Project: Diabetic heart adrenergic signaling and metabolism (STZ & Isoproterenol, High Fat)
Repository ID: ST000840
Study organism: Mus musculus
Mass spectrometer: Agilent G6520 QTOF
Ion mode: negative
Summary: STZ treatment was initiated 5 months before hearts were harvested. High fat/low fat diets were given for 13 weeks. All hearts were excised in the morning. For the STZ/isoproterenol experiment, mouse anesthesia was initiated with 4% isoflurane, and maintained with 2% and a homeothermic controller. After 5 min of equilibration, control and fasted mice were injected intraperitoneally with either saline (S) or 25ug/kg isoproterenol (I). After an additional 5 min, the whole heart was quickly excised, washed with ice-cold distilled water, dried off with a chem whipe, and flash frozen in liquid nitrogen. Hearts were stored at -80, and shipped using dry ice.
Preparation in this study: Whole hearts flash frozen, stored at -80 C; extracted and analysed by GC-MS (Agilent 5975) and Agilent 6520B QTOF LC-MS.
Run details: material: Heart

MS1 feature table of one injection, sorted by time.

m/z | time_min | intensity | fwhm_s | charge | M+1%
581.076 | 27.27 | 7.7e2 | 23 | - | -
361.117 | 27.27 | 7.5e2 | 13 | - | -
530.970 | 27.28 | 1.3e3 | 8 | - | -
593.129 | 27.28 | 9.0e2 | 11 | - | -
490.290 | 27.28 | 7.7e2 | 15 | - | -
275.109 | 27.30 | 1.3e3 | 55 | - | -
345.092 | 27.30 | 8.9e2 | 10 | - | -
477.289 | 27.30 | 7.5e2 | 6 | - | -
337.905 | 27.30 | 7.4e2 | 8 | - | -
545.106 | 27.32 | 1.6e3 | 20 | - | -
446.136 | 27.32 | 1.0e3 | 17 | - | -
594.964 | 27.32 | 9.3e2 | 8 | - | -
261.129 | 27.32 | 8.6e2 | 36 | - | -
233.046 | 27.33 | 1.5e3 | 30 | - | -
713.193 | 27.33 | 1.1e3 | 13 | - | -
329.286 | 27.33 | 7.5e2 | 12 | - | -
192.071 | 27.35 | 8.5e2 | 11 | - | -
513.291 | 27.35 | 7.8e2 | 39 | - | -
332.917 | 27.35 | 7.4e2 | 15 | - | -
297.244 | 27.35 | 7.0e2 | 13 | - | -
408.282 | 27.37 | 8.5e2 | 29 | - | -
517.287 | 27.37 | 8.4e2 | 12 | - | -
569.100 | 27.38 | 1.3e3 | 23 | - | -
297.156 | 27.38 | 1.2e3 | 10 | - | -
275.107 | 27.38 | 1.2e3 | 6 | - | -
603.963 | 27.38 | 9.4e2 | 162 | - | -
171.141 | 27.38 | 9.0e2 | 19 | - | -
638.210 | 27.38 | 7.7e2 | 8 | - | -
587.112 | 27.38 | 7.7e2 | 24 | - | -
579.080 | 27.40 | 1.5e3 | 21 | 1 | 45
635.355 | 27.40 | 1.2e3 | 45 | - | -
309.178 | 27.42 | 1.6e3 | 9 | - | -
463.119 | 27.42 | 1.3e3 | 19 | 1 | 40
480.187 | 27.42 | 7.7e2 | 8 | - | -
275.221 | 27.43 | 1.1e3 | 7 | - | -
570.097 | 27.43 | 7.7e2 | 6 | - | -
279.165 | 27.45 | 1.3e3 | 11 | - | -
353.202 | 27.45 | 1.1e3 | 9 | - | -
260.922 | 27.45 | 1.1e3 | 11 | - | -
330.980 | 27.47 | 1.1e3 | 32 | - | -
157.124 | 27.47 | 8.1e2 | 15 | - | -
290.906 | 27.47 | 7.8e2 | 25 | - | -
291.103 | 27.47 | 7.4e2 | 10 | - | -
335.190 | 27.47 | 7.4e2 | 19 | - | -
637.206 | 27.48 | 1.7e3 | 6 | - | -
274.052 | 27.48 | 7.5e2 | 12 | - | -
299.820 | 27.48 | 7.4e2 | 34 | - | -
275.109 | 27.52 | 1.4e3 | 16 | - | -
171.138 | 27.52 | 9.4e2 | 22 | - | -
365.219 | 27.52 | 7.9e2 | 7 | - | -
281.250 | 27.52 | 7.1e2 | 37 | - | -
444.241 | 27.53 | 9.5e2 | 8 | - | -
491.269 | 27.53 | 8.6e2 | 6 | - | -
330.922 | 27.55 | 1.2e3 | 39 | - | -
323.189 | 27.55 | 9.4e2 | 14 | - | -
209.068 | 27.55 | 7.6e2 | 46 | - | -
269.246 | 27.55 | 6.9e2 | 11 | - | -
291.101 | 27.57 | 7.6e2 | 14 | - | -
463.288 | 27.58 | 1.0e3 | 19 | - | -
338.896 | 27.58 | 9.4e2 | 35 | - | -
489.288 | 27.60 | 1.5e3 | 7 | - | -
285.103 | 27.60 | 1.2e3 | 26 | - | -
349.206 | 27.61 | 1.3e3 | 9 | - | -
473.284 | 27.61 | 9.3e2 | 15 | - | -
345.088 | 27.61 | 8.5e2 | 13 | - | -
489.283 | 27.63 | 1.4e3 | 10 | - | -
459.304 | 27.63 | 9.2e2 | 23 | - | -
638.955 | 27.63 | 8.5e2 | 9 | - | -
435.277 | 27.65 | 1.1e3 | 21 | - | -
491.276 | 27.65 | 8.7e2 | 13 | - | -
380.905 | 27.65 | 8.2e2 | 59 | - | -
297.824 | 27.65 | 7.9e2 | 42 | - | -
155.949 | 27.66 | 1.2e3 | 100 | - | -
501.266 | 27.66 | 9.1e2 | 13 | - | -
273.887 | 27.68 | 1.1e3 | 35 | - | -
230.916 | 27.68 | 9.9e2 | 10 | - | -
435.284 | 27.68 | 9.9e2 | 9 | - | -
192.070 | 27.68 | 7.2e2 | 13 | - | -
713.187 | 27.70 | 1.5e3 | 42 | 1 | 61
392.289 | 27.70 | 1.1e3 | 20 | - | -
195.032 | 27.70 | 7.7e2 | 13 | - | -
345.083 | 27.71 | 7.9e2 | 9 | - | -
307.197 | 27.73 | 1.7e3 | 12 | - | -
195.908 | 27.73 | 1.6e3 | 261 | - | -
396.866 | 27.73 | 1.6e3 | 149 | - | -
381.233 | 27.75 | 1.5e3 | 8 | - | -
274.883 | 27.75 | 1.2e3 | 95 | - | -
481.175 | 27.75 | 9.3e2 | 12 | - | -
289.912 | 27.75 | 8.1e2 | 43 | - | -
444.977 | 27.75 | 7.0e2 | 60 | - | -
381.229 | 27.76 | 1.1e3 | 10 | - | -
361.194 | 27.76 | 8.5e2 | 42 | - | -
513.300 | 27.76 | 7.7e2 | 25 | - | -
425.260 | 27.76 | 7.4e2 | 10 | - | -
447.275 | 27.78 | 1.8e3 | 36 | - | -
469.279 | 27.78 | 7.6e2 | 10 | - | -
192.073 | 27.81 | 7.3e2 | 39 | - | -
449.292 | 27.83 | 1.1e3 | 20 | - | -
337.898 | 27.83 | 9.6e2 | 10 | - | -
241.220 | 27.85 | 1.3e3 | 27 | - | -
249.038 | 27.85 | 1.2e3 | 24 | - | -
444.242 | 27.85 | 7.7e2 | 9 | - | -
345.088 | 27.86 | 8.1e2 | 15 | - | -
473.289 | 27.86 | 8.1e2 | 6 | - | -
351.220 | 27.88 | 1.3e3 | 10 | - | -
390.249 | 27.88 | 8.8e2 | 13 | - | -
714.194 | 27.88 | 8.7e2 | 8 | - | -
448.265 | 27.88 | 7.5e2 | 5 | - | -
316.882 | 27.90 | 7.7e2 | 9 | - | -
660.203 | 27.91 | 1.0e3 | 73 | - | -
501.274 | 27.91 | 8.7e2 | 20 | - | -
261.128 | 27.91 | 7.5e2 | 19 | - | -
321.212 | 27.93 | 1.7e3 | 13 | - | -
271.103 | 27.93 | 1.2e3 | 62 | - | -
432.265 | 27.93 | 1.0e3 | 41 | - | -
435.283 | 27.93 | 8.7e2 | 52 | - | -
171.140 | 27.93 | 8.0e2 | 35 | - | -
395.246 | 27.93 | 7.4e2 | 9 | - | -
637.346 | 27.93 | 6.9e2 | 8 | - | -
314.909 | 27.96 | 1.2e3 | 85 | - | -
274.885 | 27.96 | 1.0e3 | 17 | 3 | 47
159.847 | 27.96 | 9.8e2 | 142 | - | -
350.863 | 27.96 | 8.9e2 | 55 | - | -
439.273 | 27.96 | 7.0e2 | 9 | - | -
489.281 | 27.98 | 1.2e3 | 23 | - | -
257.928 | 28.00 | 1.5e3 | 8 | - | -
318.147 | 28.00 | 8.3e2 | 9 | - | -
274.055 | 28.00 | 8.0e2 | 14 | - | -
444.250 | 28.00 | 7.8e2 | 9 | - | -
270.900 | 28.01 | 8.6e2 | 10 | - | -
463.284 | 28.03 | 8.2e2 | 12 | - | -
330.295 | 28.05 | 7.8e2 | 12 | - | -
327.026 | 28.06 | 9.4e2 | 29 | - | -
338.897 | 28.06 | 8.2e2 | 56 | - | -
330.291 | 28.06 | 7.6e2 | 11 | - | -
330.922 | 28.08 | 1.0e3 | 26 | - | -
311.171 | 28.08 | 9.8e2 | 26 | - | -
449.297 | 28.08 | 9.3e2 | 4 | 1 | 40
192.072 | 28.10 | 8.6e2 | 25 | - | -
339.039 | 28.10 | 7.7e2 | 14 | - | -
577.145 | 28.11 | 7.5e2 | 8 | - | -
639.213 | 28.13 | 1.1e3 | 22 | - | -
577.140 | 28.13 | 8.8e2 | 38 | - | -
444.242 | 28.13 | 8.0e2 | 27 | - | -
515.281 | 28.13 | 7.7e2 | 24 | - | -
345.088 | 28.15 | 8.6e2 | 10 | - | -
446.249 | 28.15 | 6.9e2 | 9 | - | -
461.279 | 28.16 | 1.3e3 | 32 | - | -
330.979 | 28.16 | 1.1e3 | 49 | - | -
432.270 | 28.18 | 1.2e3 | 8 | - | -
257.820 | 28.20 | 7.6e2 | 8 | - | -
333.271 | 28.21 | 1.1e3 | 15 | - | -
501.264 | 28.21 | 7.5e2 | 10 | - | -
120.038 | 28.21 | 7.1e2 | 54 | - | -
249.039 | 28.23 | 1.0e3 | 12 | - | -
473.285 | 28.23 | 9.0e2 | 32 | - | -
463.290 | 28.23 | 8.2e2 | 8 | - | -
311.910 | 28.23 | 8.2e2 | 48 | - | -
356.995 | 28.23 | 7.7e2 | 15 | - | -
285.099 | 28.24 | 1.4e3 | 39 | - | -
589.172 | 28.26 | 1.1e3 | 22 | 1 | 53
318.887 | 28.26 | 9.1e2 | 62 | - | -
390.253 | 28.26 | 7.8e2 | 15 | - | -
553.201 | 28.28 | 1.0e3 | 12 | - | -
406.161 | 28.29 | 1.2e3 | 46 | - | -
445.234 | 28.29 | 1.1e3 | 11 | - | -
463.145 | 28.29 | 7.3e2 | 15 | - | -
260.920 | 28.31 | 1.0e3 | 91 | - | -
409.251 | 28.31 | 9.4e2 | 13 | - | -
327.033 | 28.31 | 7.1e2 | 17 | - | -
489.283 | 28.33 | 1.0e3 | 30 | - | -
393.291 | 28.33 | 8.8e2 | 18 | - | -
271.103 | 28.36 | 1.3e3 | 13 | - | -
241.221 | 28.36 | 7.9e2 | 8 | - | -
475.294 | 28.36 | 7.7e2 | 23 | - | -
501.271 | 28.36 | 7.7e2 | 9 | - | -
443.246 | 28.36 | 6.9e2 | 5 | - | -
333.272 | 28.38 | 1.1e3 | 26 | - | -
195.032 | 28.39 | 7.3e2 | 49 | - | -
368.246 | 28.41 | 8.2e2 | 25 | - | -
393.288 | 28.41 | 7.5e2 | 12 | - | -
404.231 | 28.41 | 7.4e2 | 13 | - | -
369.244 | 28.43 | 1.3e3 | 42 | - | -
639.210 | 28.44 | 1.6e3 | 25 | 1 | 47
274.056 | 28.44 | 7.0e2 | 15 | - | -
407.161 | 28.46 | 7.1e2 | 20 | - | -
337.901 | 28.48 | 8.7e2 | 18 | - | -
280.985 | 28.48 | 7.6e2 | 40 | - | -
274.053 | 28.48 | 7.4e2 | 23 | - | -
434.298 | 28.51 | 8.3e2 | 12 | - | -
519.113 | 28.53 | 9.9e2 | 58 | - | -
333.268 | 28.53 | 9.4e2 | 7 | - | -
473.284 | 28.54 | 7.7e2 | 39 | - | -
445.235 | 28.56 | 1.1e3 | 13 | - | -
444.244 | 28.59 | 7.1e2 | 11 | - | -
310.904 | 28.61 | 1.0e3 | 49 | - | -
171.137 | 28.61 | 8.3e2 | 12 | - | -
673.369 | 28.61 | 7.2e2 | 13 | - | -
335.905 | 28.63 | 1.0e3 | 118 | - | -
318.150 | 28.63 | 9.2e2 | 47 | - | -
361.193 | 28.63 | 8.3e2 | 45 | - | -
120.038 | 28.63 | 7.6e2 | 30 | - | -
199.173 | 28.63 | 7.6e2 | 8 | - | -
503.277 | 28.63 | 7.3e2 | 32 | - | -
192.911 | 28.64 | 9.6e2 | 5 | - | -
515.288 | 28.64 | 7.9e2 | 27 | - | -
422.237 | 28.64 | 7.6e2 | 4 | - | -
432.267 | 28.66 | 9.6e2 | 17 | - | -
475.300 | 28.66 | 7.9e2 | 12 | - | -
443.247 | 28.66 | 7.5e2 | 10 | - | -
339.035 | 28.66 | 6.9e2 | 21 | - | -
445.243 | 28.68 | 7.1e2 | 8 | - | -
242.178 | 28.68 | 7.0e2 | 7 | - | -
396.870 | 28.69 | 1.3e3 | 8 | - | -
422.231 | 28.69 | 1.0e3 | 5 | - | -
287.917 | 28.69 | 9.5e2 | 8 | - | -
407.158 | 28.69 | 6.9e2 | 13 | - | -
635.360 | 28.71 | 7.4e2 | 8 | - | -
138.941 | 28.73 | 9.8e2 | 67 | - | -
350.861 | 28.73 | 7.4e2 | 20 | - | -
314.905 | 28.74 | 8.7e2 | 11 | - | -
345.084 | 28.74 | 7.8e2 | 11 | - | -
337.900 | 28.78 | 8.8e2 | 21 | - | -
463.282 | 28.78 | 7.3e2 | 24 | - | -
404.236 | 28.78 | 7.0e2 | 15 | - | -
432.261 | 28.79 | 6.9e2 | 10 | - | -
443.129 | 28.81 | 1.3e3 | 9 | 1 | 39
260.922 | 28.81 | 1.1e3 | 33 | - | -
316.885 | 28.81 | 9.7e2 | 66 | - | -
273.885 | 28.81 | 8.8e2 | 20 | - | -
561.323 | 28.81 | 7.3e2 | 15 | - | -
444.255 | 28.81 | 7.2e2 | 13 | - | -
695.177 | 28.83 | 1.3e3 | 45 | - | -
487.283 | 28.84 | 1.4e3 | 79 | - | -
350.864 | 28.84 | 8.6e2 | 17 | - | -
422.235 | 28.84 | 8.0e2 | 31 | - | -
380.908 | 28.87 | 8.9e2 | 18 | - | -
291.103 | 28.87 | 8.3e2 | 5 | - | -
274.053 | 28.87 | 7.4e2 | 19 | - | -
259.924 | 28.89 | 1.6e3 | 165 | - | -
311.170 | 28.89 | 8.9e2 | 28 | - | -
284.267 | 28.89 | 7.9e2 | 11 | - | -
285.101 | 28.92 | 1.3e3 | 59 | - | -
230.918 | 28.92 | 8.9e2 | 92 | - | -
304.171 | 28.94 | 7.3e2 | 32 | - | -
209.068 | 28.96 | 7.5e2 | 10 | - | -
173.960 | 28.97 | 1.1e3 | 20 | - | -
447.277 | 28.97 | 9.4e2 | 17 | - | -
432.266 | 28.97 | 9.1e2 | 5 | - | -
461.278 | 28.99 | 9.6e2 | 11 | - | -
501.267 | 28.99 | 8.1e2 | 28 | - | -
709.231 | 28.99 | 7.3e2 | 49 | - | -
280.985 | 29.01 | 9.0e2 | 15 | - | -
345.095 | 29.01 | 8.6e2 | 10 | - | -
276.933 | 29.01 | 8.0e2 | 62 | - | -
292.893 | 29.02 | 1.5e3 | 24 | - | -
232.994 | 29.02 | 1.4e3 | 4 | - | -
367.246 | 29.02 | 1.3e3 | 120 | - | -
311.909 | 29.02 | 7.4e2 | 43 | - | -
302.930 | 29.02 | 7.0e2 | 37 | - | -
338.896 | 29.02 | 7.0e2 | 19 | - | -
465.132 | 29.04 | 1.5e3 | 10 | 1 | 38
380.977 | 29.04 | 1.3e3 | 42 | - | -
711.935 | 29.04 | 7.2e2 | 22 | - | -
330.978 | 29.06 | 1.0e3 | 31 | - | -
318.882 | 29.07 | 8.3e2 | 6 | - | -
337.900 | 29.09 | 1.2e3 | 45 | - | -
337.902 | 29.12 | 9.0e2 | 13 | - | -
280.905 | 29.12 | 7.6e2 | 31 | - | -
193.057 | 29.12 | 7.1e2 | 11 | - | -
350.860 | 29.14 | 9.0e2 | 18 | - | -
444.249 | 29.14 | 7.5e2 | 34 | - | -
284.271 | 29.14 | 7.4e2 | 33 | - | -
358.884 | 29.14 | 7.1e2 | 65 | - | -
314.905 | 29.16 | 1.1e3 | 15 | - | -
416.264 | 29.16 | 7.8e2 | 13 | - | -
202.056 | 29.16 | 7.8e2 | 154 | - | -
192.071 | 29.16 | 7.5e2 | 96 | - | -
291.104 | 29.16 | 7.3e2 | 6 | - | -
233.045 | 29.17 | 1.6e3 | 17 | - | -
489.282 | 29.19 | 9.1e2 | 41 | - | -
287.914 | 29.19 | 8.7e2 | 46 | - | -
449.291 | 29.19 | 6.9e2 | 10 | - | -
433.291 | 29.21 | 1.2e3 | 16 | - | -
515.279 | 29.21 | 7.7e2 | 20 | - | -
174.958 | 29.24 | 1.2e3 | 28 | - | -
316.887 | 29.24 | 8.3e2 | 9 | - | -
274.882 | 29.26 | 1.0e3 | 12 | - | -
318.886 | 29.26 | 7.7e2 | 28 | - | -
335.904 | 29.26 | 7.4e2 | 12 | - | -
447.275 | 29.27 | 9.8e2 | 16 | - | -
232.995 | 29.29 | 1.5e3 | 13 | - | -
173.959 | 29.29 | 1.4e3 | 112 | - | -
794.315 | 29.29 | 8.9e2 | 37 | 1 | 66
501.268 | 29.29 | 7.1e2 | 22 | - | -
120.038 | 29.31 | 6.9e2 | 16 | - | -
192.911 | 29.32 | 7.3e2 | 37 | - | -
253.022 | 29.32 | 7.1e2 | 43 | - | -
345.088 | 29.32 | 6.9e2 | 10 | - | -
318.151 | 29.36 | 8.0e2 | 37 | - | -
380.905 | 29.37 | 8.1e2 | 20 | - | -
517.282 | 29.39 | 8.2e2 | 16 | - | -
433.297 | 29.41 | 1.4e3 | 21 | - | -
447.270 | 29.42 | 7.5e2 | 7 | - | -
292.893 | 29.44 | 1.4e3 | 108 | - | -
291.098 | 29.44 | 8.3e2 | 20 | - | -
338.896 | 29.47 | 7.7e2 | 23 | - | -
156.952 | 29.47 | 7.0e2 | 12 | - | -
330.979 | 29.49 | 1.0e3 | 12 | - | -
984.997 | 29.49 | 8.4e2 | 119 | - | -
938.005 | 29.52 | 1.5e3 | 377 | - | -
196.910 | 29.52 | 1.4e3 | 8 | - | -
214.916 | 29.52 | 1.1e3 | 26 | - | -
249.041 | 29.52 | 9.7e2 | 8 | - | -
396.870 | 29.52 | 9.3e2 | 9 | - | -
235.000 | 29.52 | 7.4e2 | 11 | - | -
991.952 | 29.54 | 9.7e2 | 178 | - | -
209.069 | 29.54 | 9.1e2 | 72 | - | -
241.219 | 29.54 | 8.8e2 | 67 | - | -
330.924 | 29.55 | 1.2e3 | 10 | - | -
332.917 | 29.55 | 7.7e2 | 68 | - | -
465.133 | 29.57 | 1.4e3 | 15 | - | -
260.922 | 29.57 | 9.7e2 | 30 | - | -
318.154 | 29.57 | 7.8e2 | 6 | - | -
334.150 | 29.57 | 7.7e2 | 13 | - | -
407.278 | 29.57 | 7.5e2 | 25 | - | -
416.269 | 29.57 | 7.1e2 | 45 | - | -
196.906 | 29.59 | 1.3e3 | 31 | - | -
327.031 | 29.59 | 8.4e2 | 7 | - | -
380.901 | 29.59 | 7.5e2 | 5 | - | -
274.885 | 29.62 | 1.1e3 | 9 | - | -
273.886 | 29.62 | 9.3e2 | 37 | - | -
232.998 | 29.64 | 1.5e3 | 23 | - | -
176.897 | 29.64 | 1.4e3 | 9 | - | -
316.884 | 29.64 | 1.1e3 | 39 | - | -
444.973 | 29.65 | 7.1e2 | 16 | - | -
280.986 | 29.67 | 9.1e2 | 31 | - | -
302.929 | 29.67 | 7.4e2 | 31 | - | -
327.027 | 29.69 | 1.0e3 | 28 | - | -
156.949 | 29.69 | 7.5e2 | 18 | - | -
318.150 | 29.70 | 1.0e3 | 55 | - | -
260.920 | 29.72 | 8.8e2 | 14 | - | -
311.171 | 29.72 | 8.3e2 | 64 | - | -
828.992 | 29.74 | 1.0e3 | 327 | - | -
314.907 | 29.74 | 9.8e2 | 45 | - | -
241.219 | 29.75 | 8.9e2 | 42 | - | -
350.861 | 29.75 | 7.7e2 | 58 | - | -
233.045 | 29.79 | 1.8e3 | 10 | - | -
691.977 | 29.79 | 9.9e2 | 111 | - | -
361.190 | 29.79 | 8.5e2 | 61 | - | -
422.229 | 29.79 | 7.9e2 | 21 | - | -
984.996 | 29.79 | 7.6e2 | 79 | - | -
432.262 | 29.79 | 6.9e2 | 8 | - | -
259.923 | 29.80 | 1.3e3 | 69 | - | -
248.975 | 29.80 | 1.2e3 | 145 | - | -
447.268 | 29.80 | 7.7e2 | 21 | - | -
193.057 | 29.84 | 9.6e2 | 5 | - | -
330.921 | 29.85 | 1.2e3 | 49 | - | -
227.203 | 29.85 | 1.1e3 | 121 | - | -
274.883 | 29.85 | 9.2e2 | 127 | - | -
120.038 | 29.87 | 8.0e2 | 17 | - | -
177.043 | 29.89 | 1.3e3 | 162 | - | -
599.235 | 29.89 | 1.2e3 | 60 | - | -
260.923 | 29.89 | 9.3e2 | 28 | - | -
406.160 | 29.90 | 1.4e3 | 66 | - | -
327.030 | 29.92 | 9.6e2 | 4 | - | -
447.275 | 29.92 | 7.8e2 | 43 | - | -
202.056 | 29.92 | 7.4e2 | 7 | - | -
274.055 | 29.94 | 8.4e2 | 74 | - | -
603.962 | 29.94 | 7.8e2 | 95 | - | -
1010.006 | 29.94 | 7.0e2 | 123 | - | -
830.289 | 29.95 | 1.8e3 | 60 | - | -
711.942 | 29.95 | 8.0e2 | 145 | - | -
310.905 | 29.95 | 7.9e2 | 61 | - | -
257.925 | 29.97 | 1.7e3 | 17 | - | -
318.884 | 29.97 | 8.3e2 | 44 | - | -
233.048 | 29.99 | 1.6e3 | 8 | - | -
330.975 | 29.99 | 9.7e2 | 39 | - | -
214.918 | 29.99 | 9.5e2 | 12 | - | -
380.904 | 29.99 | 8.0e2 | 11 | - | -
249.039 | 30.00 | 1.2e3 | 25 | - | -
196.905 | 30.04 | 1.3e3 | 12 | - | -
832.286 | 30.04 | 9.4e2 | 67 | - | -
465.129 | 30.05 | 1.4e3 | 26 | - | -
325.185 | 30.05 | 9.3e2 | 44 | - | -
525.342 | 30.05 | 8.8e2 | 52 | - | -
364.892 | 30.05 | 7.3e2 | 67 | - | -
284.270 | 30.07 | 7.6e2 | 57 | - | -
155.949 | 30.07 | 7.6e2 | 70 | - | -
480.973 | 30.07 | 7.3e2 | 135 | - | -
176.899 | 30.09 | 1.6e3 | 13 | - | -
188.942 | 30.09 | 7.9e2 | 12 | - | -
339.034 | 30.09 | 7.5e2 | 21 | - | -
519.112 | 30.09 | 7.5e2 | 52 | 1 | 44
265.150 | 30.10 | 1.5e3 | 106 | - | -
156.948 | 30.10 | 8.5e2 | 10 | - | -
600.238 | 30.10 | 8.3e2 | 43 | - | -
938.997 | 30.14 | 1.1e3 | 280 | - | -
156.951 | 30.14 | 9.0e2 | 49 | - | -
214.913 | 30.15 | 1.1e3 | 4 | - | -
